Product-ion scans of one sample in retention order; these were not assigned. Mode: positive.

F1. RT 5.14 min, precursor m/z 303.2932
# MZ	abundance
240.266	20.3
241.277	69.3
242.278	100.0

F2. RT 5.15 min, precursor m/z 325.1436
# MZ	abundance
135.066	41.5
142.964	98.9
157.141	7.3
177.137	19.0
202.145	9.2
223.094	7.5
224.976	10.1
262.313	9.0
263.214	83.0
264.202	100.0
264.850	13.9
266.108	7.1
272.255	15.3
275.163	6.7
282.092	10.2
288.322	7.0
289.235	14.3
290.308	21.1
297.313	13.9
306.157	22.3
307.302	48.5
308.181	9.8

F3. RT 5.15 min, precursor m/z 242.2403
# MZ	abundance
207.140	1.4
218.819	1.1
242.240	100.0

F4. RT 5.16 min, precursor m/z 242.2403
# MZ	abundance
100.973	13.9
110.120	10.9
124.167	4.1
142.176	12.8
156.163	7.2
182.047	3.2
197.180	6.5
224.286	79.3
225.200	100.0

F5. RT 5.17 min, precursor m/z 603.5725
# MZ	abundance
174.083	5.6
179.062	5.5
245.205	7.3
247.137	8.6
265.248	38.4
301.331	6.1
303.154	9.8
317.656	7.9
319.268	5.7
382.820	9.0
421.339	6.3
460.309	9.4
465.341	48.6
474.265	5.4
521.236	17.7
530.712	6.4
543.191	7.5
544.279	7.3
551.552	9.0
567.553	8.0
585.371	18.1
586.408	100.0

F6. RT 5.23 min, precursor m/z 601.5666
# MZ	abundance
133.054	14.9
240.225	20.4
261.144	14.9
301.250	100.0
357.269	11.3
371.380	27.1
387.182	12.1
486.332	34.6
489.525	13.5
509.518	16.2
516.293	11.4
517.221	33.8
519.293	21.7
521.447	14.5
541.227	56.0
542.387	54.1
543.382	11.2
555.489	11.1
565.372	22.3
567.857	21.9
582.935	12.2
584.595	93.5

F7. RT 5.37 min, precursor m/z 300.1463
# MZ	abundance
95.949	0.7
104.858	0.7
245.294	0.9
271.849	0.8
300.146	100.0

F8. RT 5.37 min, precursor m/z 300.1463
# MZ	abundance
109.007	12.2
125.078	7.5
126.062	9.9
138.101	19.4
212.180	6.4
213.272	27.7
225.825	10.8
228.015	9.3
238.186	5.2
241.115	36.3
244.105	8.0
256.287	25.6
258.311	14.2
265.186	23.3
268.321	100.0
269.314	16.7
272.328	11.8
276.945	5.7
281.347	5.3
282.352	75.1
283.216	95.3
285.277	13.6

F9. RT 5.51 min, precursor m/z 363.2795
# MZ	abundance
266.250	100.0
302.226	39.6
327.303	7.2
363.279	15.3

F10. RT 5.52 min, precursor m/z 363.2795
# MZ	abundance
89.036	4.0
133.038	3.0
195.108	8.5
247.124	3.7
257.162	3.9
266.256	28.4
302.248	100.0
327.316	37.9

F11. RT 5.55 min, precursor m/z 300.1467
# MZ	abundance
146.016	0.8
169.940	1.1
187.786	0.9
196.933	0.8
201.966	0.8
233.128	0.8
240.235	1.7
261.026	0.8
300.147	100.0

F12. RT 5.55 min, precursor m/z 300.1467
# MZ	abundance
81.069	7.4
140.063	10.9
156.074	7.8
195.166	20.5
216.169	10.2
217.153	32.4
225.199	29.0
226.264	15.8
241.219	33.0
244.195	15.1
253.176	9.8
254.234	46.8
255.174	13.3
257.244	14.8
258.010	9.2
258.980	22.0
263.761	39.7
265.066	20.3
269.214	17.9
271.252	11.4
282.231	100.0
283.317	99.5

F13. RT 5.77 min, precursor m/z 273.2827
# MZ	abundance
241.237	16.2
242.240	100.0
256.256	18.3
273.283	80.4

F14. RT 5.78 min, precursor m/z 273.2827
# MZ	abundance
241.272	53.4
242.240	100.0
255.254	9.8
256.268	32.0

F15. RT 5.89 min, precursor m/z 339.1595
# MZ	abundance
109.054	6.5
111.153	6.0
135.060	7.3
137.120	4.8
139.060	4.4
142.899	100.0
149.158	6.0
151.138	6.5
177.176	8.6
212.235	7.1
246.125	4.3
247.230	26.2
265.307	52.1
278.287	6.3
279.238	18.1
281.129	4.4
282.289	7.2
283.332	6.3
303.304	34.1
304.284	12.7
321.323	50.3
322.379	24.0

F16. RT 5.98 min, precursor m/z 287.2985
# MZ	abundance
177.068	1.3
204.994	0.7
240.235	0.7
241.237	10.3
242.240	21.9
287.298	100.0

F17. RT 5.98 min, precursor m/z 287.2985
# MZ	abundance
240.235	20.8
241.239	100.0
242.255	52.5

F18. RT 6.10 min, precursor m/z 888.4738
# MZ	abundance
325.215	10.6
327.322	7.2
411.376	10.0
419.310	9.4
422.959	6.6
457.402	8.3
493.377	100.0
533.781	7.9
703.421	55.3
736.753	19.9
760.891	6.8
776.600	7.0
777.487	55.7
801.777	6.8
808.182	9.3
825.486	8.0
829.210	15.6
845.444	12.3
852.548	16.3
856.815	7.4
869.456	8.1
870.412	12.4

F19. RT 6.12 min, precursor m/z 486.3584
# MZ	abundance
360.264	8.4
399.254	54.9
426.002	3.4
468.298	13.4
469.421	100.0

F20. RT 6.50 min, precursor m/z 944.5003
# MZ	abundance
309.185	4.5
379.252	3.6
419.290	7.4
490.748	10.0
619.237	7.1
641.455	3.8
717.577	6.0
735.010	6.2
738.463	4.0
752.687	6.0
759.497	4.5
777.578	5.2
849.400	6.0
859.387	11.5
884.768	4.5
887.538	3.6
907.537	5.7
909.640	24.0
919.064	4.5
926.532	30.1
927.577	100.0
944.500	21.2

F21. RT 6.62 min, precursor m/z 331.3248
# MZ	abundance
268.265	12.9
269.269	28.2
270.272	100.0

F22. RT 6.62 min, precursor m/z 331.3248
# MZ	abundance
268.275	15.5
269.254	100.0
270.207	24.1

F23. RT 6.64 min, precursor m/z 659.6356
# MZ	abundance
280.737	11.5
288.254	12.6
303.029	13.1
311.344	16.5
329.391	31.9
330.307	36.5
331.361	40.7
349.317	13.1
412.028	20.4
459.409	19.3
460.328	27.7
535.431	17.7
561.074	20.9
567.191	13.7
577.273	26.8
585.258	29.0
601.343	24.6
602.549	25.5
619.900	15.0
633.326	18.2
641.532	61.6
642.679	100.0

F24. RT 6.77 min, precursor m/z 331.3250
# MZ	abundance
268.266	12.0
269.269	29.7
270.272	100.0

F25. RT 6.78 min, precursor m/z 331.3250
# MZ	abundance
268.297	19.0
269.293	87.7
270.277	100.0

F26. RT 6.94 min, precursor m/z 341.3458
# MZ	abundance
84.062	100.0
85.061	42.8
114.069	21.3
115.070	12.3
267.274	15.6
268.262	6.2
271.341	3.4
322.348	23.1
323.401	4.6

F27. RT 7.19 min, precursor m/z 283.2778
# MZ	abundance
101.108	4.6
214.218	4.1
240.234	83.1
254.249	100.0
283.276	52.4

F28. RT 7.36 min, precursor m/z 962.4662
# MZ	abundance
227.068	23.1
325.223	10.2
327.206	7.3
419.321	4.7
475.188	11.9
511.298	17.5
569.290	9.0
609.391	14.1
641.400	14.4
661.404	8.6
741.566	12.6
759.470	41.8
795.347	64.9
821.535	5.6
833.444	8.3
851.417	4.2
880.475	4.5
916.344	4.9
927.459	40.2
944.845	13.3
945.453	100.0
946.147	5.8

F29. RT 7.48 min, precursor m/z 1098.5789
# MZ	abundance
347.742	4.1
419.283	12.9
569.258	11.5
570.366	3.5
703.515	100.0
762.472	8.7
811.751	4.5
813.592	11.1
818.523	3.5
853.944	4.4
875.647	3.8
921.629	5.1
946.872	9.4
955.533	7.6
987.642	56.9
988.603	7.3
1013.638	7.2
1016.283	4.4
1039.541	8.7
1062.999	5.2
1079.584	11.7
1098.579	9.3

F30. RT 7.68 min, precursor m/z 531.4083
# MZ	abundance
104.108	4.3
184.054	3.2
184.074	100.0
185.078	38.4
186.079	28.2
531.410	3.1

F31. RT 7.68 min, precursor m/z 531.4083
# MZ	abundance
184.019	100.0
185.004	34.5
186.007	14.3
512.390	61.3
513.365	44.1

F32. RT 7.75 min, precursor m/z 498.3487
# MZ	abundance
104.060	11.4
105.098	3.8
184.014	35.0
185.022	14.8
186.029	9.5
478.404	5.0
479.342	43.5
480.323	100.0

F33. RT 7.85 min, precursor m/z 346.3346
# MZ	abundance
81.086	11.0
93.042	9.5
95.107	7.3
97.093	6.9
100.074	5.4
111.105	7.7
116.126	5.3
121.091	19.2
122.130	7.8
135.096	20.8
136.074	6.9
137.159	5.3
149.123	12.5
156.129	26.7
157.160	21.8
163.144	11.7
172.140	19.3
173.101	11.0
177.206	4.7
272.292	100.0
286.318	17.6
298.283	20.8

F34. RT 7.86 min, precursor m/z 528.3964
# MZ	abundance
104.108	40.2
177.020	3.2
184.075	100.0
195.111	3.2
244.880	3.9
258.111	3.7
302.937	3.3
311.864	3.2
319.348	3.8
324.010	5.7
338.410	4.0
383.667	3.7
455.683	4.1
506.483	3.4
511.392	17.8

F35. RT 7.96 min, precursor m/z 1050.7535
# MZ	abundance
104.108	74.4
184.075	100.0
258.111	3.7
504.349	8.9
511.392	8.1
522.359	56.0
529.403	59.6

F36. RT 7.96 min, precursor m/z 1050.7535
# MZ	abundance
504.379	16.5
511.410	17.4
522.359	100.0
528.561	4.5
529.423	94.2
536.378	6.1
543.447	7.7
625.485	20.1
632.483	23.2

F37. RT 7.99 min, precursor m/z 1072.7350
# MZ	abundance
104.108	100.0
146.983	4.8
485.267	73.4
492.311	75.2
544.341	30.5
551.385	29.7

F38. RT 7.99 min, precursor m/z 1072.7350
# MZ	abundance
485.273	19.1
492.293	22.3
536.492	4.5
543.525	8.4
544.361	91.6
550.475	7.6
551.406	100.0
625.492	4.8
632.594	5.1

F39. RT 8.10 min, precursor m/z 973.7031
# MZ	abundance
346.319	14.5
469.295	23.7
487.234	100.0
488.301	3.1
912.617	7.3

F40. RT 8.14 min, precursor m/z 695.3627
# MZ	abundance
184.110	100.0
185.138	35.8
298.309	17.1
372.397	16.2
388.475	19.1
451.412	15.6
478.368	23.0
479.347	20.3
505.452	27.3
506.428	65.0
511.132	15.9
531.454	31.0
607.381	30.0
610.257	15.1
613.459	52.0
632.185	14.0
635.556	19.4
636.431	24.7
661.423	19.7
676.532	55.1
677.584	22.7
678.495	45.5

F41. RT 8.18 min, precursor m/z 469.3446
# MZ	abundance
99.858	3.7
119.010	4.2
155.011	87.5
156.016	8.1
213.241	4.1
214.091	3.6
218.126	3.7
239.047	7.8
254.286	8.5
272.297	41.0
291.889	4.4
292.006	3.8
312.719	3.8
315.340	44.3
331.821	3.8
346.335	16.3
348.340	4.6
413.057	14.3
420.321	4.1
439.330	3.7
444.170	4.4
469.345	100.0

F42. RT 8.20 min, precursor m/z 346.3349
# MZ	abundance
79.077	11.8
93.041	24.5
96.051	15.0
107.121	15.9
109.088	23.1
111.010	12.4
112.151	13.3
121.073	42.4
122.101	22.0
122.996	12.9
135.071	36.8
149.157	27.0
163.193	25.0
169.185	12.1
172.219	22.5
173.128	17.5
252.304	13.1
253.306	20.6
271.312	16.3
284.352	12.3
298.319	100.0
328.406	98.9

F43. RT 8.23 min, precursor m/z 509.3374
# MZ	abundance
448.252	88.7
465.364	3.2
466.271	100.0
491.273	15.5

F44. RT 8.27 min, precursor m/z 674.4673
# MZ	abundance
354.939	6.2
379.301	3.2
489.237	6.5
527.340	18.9
543.427	5.3
545.201	100.0
583.284	18.8
592.244	3.2
599.937	12.5
601.156	70.1
615.409	6.9
638.517	3.3
639.452	18.4
655.769	13.0
657.063	50.4

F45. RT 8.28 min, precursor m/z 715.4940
# MZ	abundance
238.992	9.8
312.316	8.2
374.238	11.4
475.497	20.0
512.512	8.7
527.435	18.4
589.632	16.9
599.332	27.8
612.223	59.6
627.607	21.0
633.269	18.2
646.250	17.3
655.405	61.6
657.433	54.9
658.722	48.8
670.376	10.8
679.477	21.0
682.262	15.2
683.447	11.0
688.305	60.3
697.578	100.0
698.391	41.9

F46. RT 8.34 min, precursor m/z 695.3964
# MZ	abundance
266.159	13.7
343.104	14.8
381.342	19.6
437.217	16.8
506.468	35.0
511.245	15.0
531.390	23.9
579.399	20.1
580.469	18.5
592.267	16.0
597.659	20.2
610.328	16.6
613.300	44.9
621.481	18.1
635.478	24.0
637.428	15.6
638.670	17.6
639.425	100.0
665.430	20.6
677.153	35.2
677.827	24.0
678.646	30.0

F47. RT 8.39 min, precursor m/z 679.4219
# MZ	abundance
401.136	7.0
618.413	1.8
660.743	2.9
661.582	11.5
662.418	47.6
663.331	1.9
679.425	100.0

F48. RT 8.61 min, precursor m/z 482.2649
# MZ	abundance
104.108	16.2
167.981	39.8
184.075	3.1
421.211	100.0
439.223	6.4
482.263	76.2

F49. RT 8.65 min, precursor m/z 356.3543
# MZ	abundance
117.155	14.5
173.083	23.2
175.107	29.0
211.205	8.3
213.245	11.2
236.892	5.7
249.286	58.6
264.302	15.3
271.210	14.6
286.179	12.6
298.225	26.6
299.084	9.2
310.346	13.3
324.807	12.6
325.880	52.1
337.656	100.0
347.829	31.6

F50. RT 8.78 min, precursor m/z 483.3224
# MZ	abundance
171.082	26.2
227.038	46.7
245.291	5.0
283.186	5.3
284.119	7.5
311.042	6.4
343.245	9.4
345.245	5.8
365.288	9.1
377.443	4.8
391.380	6.7
395.350	6.9
396.435	4.7
398.244	5.0
401.115	18.2
422.414	13.3
423.257	30.2
424.276	9.7
425.260	9.7
446.330	5.8
465.201	10.2
466.488	100.0

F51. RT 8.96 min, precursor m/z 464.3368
# MZ	abundance
310.326	18.4
376.121	4.5
377.249	100.0
390.367	3.3
446.364	60.4
447.384	8.4

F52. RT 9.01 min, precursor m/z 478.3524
# MZ	abundance
171.195	11.4
235.769	18.1
240.260	10.9
301.351	23.3
302.255	52.4
337.413	17.0
348.320	20.9
366.386	11.9
377.100	86.8
394.382	22.4
396.220	44.6
402.157	10.0
405.330	11.9
425.426	11.0
427.272	23.8
434.250	18.2
442.407	27.6
443.248	12.0
460.401	100.0
461.525	75.5
468.869	19.3
469.507	17.1

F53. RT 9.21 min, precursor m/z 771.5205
# MZ	abundance
250.168	8.8
363.230	25.5
364.228	5.8
529.256	100.0
530.224	83.2
585.275	8.3
586.302	16.9
604.280	14.2
641.398	9.6
642.504	12.2
687.333	7.8
689.081	39.0
710.498	7.8
711.341	5.8
712.187	6.0
713.595	21.0
718.607	6.7
727.711	10.9
728.565	9.3
735.735	9.6
742.073	7.1
753.569	10.9

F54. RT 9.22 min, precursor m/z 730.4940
# MZ	abundance
299.279	3.2
379.269	4.3
489.150	9.9
527.270	12.9
544.614	16.7
545.362	28.6
583.340	27.5
599.666	6.9
601.121	100.0
601.921	3.6
639.422	6.3
656.126	4.9
657.173	11.4
695.357	6.9
711.891	4.1
713.404	85.1

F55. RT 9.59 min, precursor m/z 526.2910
# MZ	abundance
167.981	25.2
185.991	3.0
465.238	99.7
483.247	4.5
526.291	100.0

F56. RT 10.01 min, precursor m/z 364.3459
# MZ	abundance
254.288	23.2
270.309	4.1
271.339	22.6
272.309	100.0
290.291	70.9
345.399	15.9
346.372	60.7

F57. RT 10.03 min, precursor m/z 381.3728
# MZ	abundance
93.864	83.9
98.870	89.4
112.101	92.4
127.896	90.0
133.854	91.0
134.963	82.9
141.877	100.0
171.876	96.3
245.836	97.7
282.899	97.7
369.005	99.5
378.034	96.0

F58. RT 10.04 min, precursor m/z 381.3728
# MZ	abundance
233.269	3.2
309.254	3.1
321.278	7.0
345.419	11.3
346.303	15.7
363.298	28.5
364.423	100.0

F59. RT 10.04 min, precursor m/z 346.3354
# MZ	abundance
81.041	4.0
95.128	5.7
96.087	3.1
98.130	3.8
111.088	4.2
112.069	3.6
121.096	8.6
135.094	10.1
149.054	6.4
254.293	41.8
271.301	28.2
272.312	100.0
290.269	17.7

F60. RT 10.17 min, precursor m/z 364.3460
# MZ	abundance
271.246	22.4
272.323	100.0
289.094	4.5
290.313	70.9
346.413	55.4

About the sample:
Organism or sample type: Homo sapiens
Instrument: LTQ Orbitrap Velos
Preparation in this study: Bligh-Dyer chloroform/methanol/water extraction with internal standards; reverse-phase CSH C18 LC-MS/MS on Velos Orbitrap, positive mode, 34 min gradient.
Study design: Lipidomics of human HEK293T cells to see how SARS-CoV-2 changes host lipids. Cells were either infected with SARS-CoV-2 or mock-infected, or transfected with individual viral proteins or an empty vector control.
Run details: strain: HEK293T; material: cells; time: 48 h; treatment: viral protein E plasmid
Project: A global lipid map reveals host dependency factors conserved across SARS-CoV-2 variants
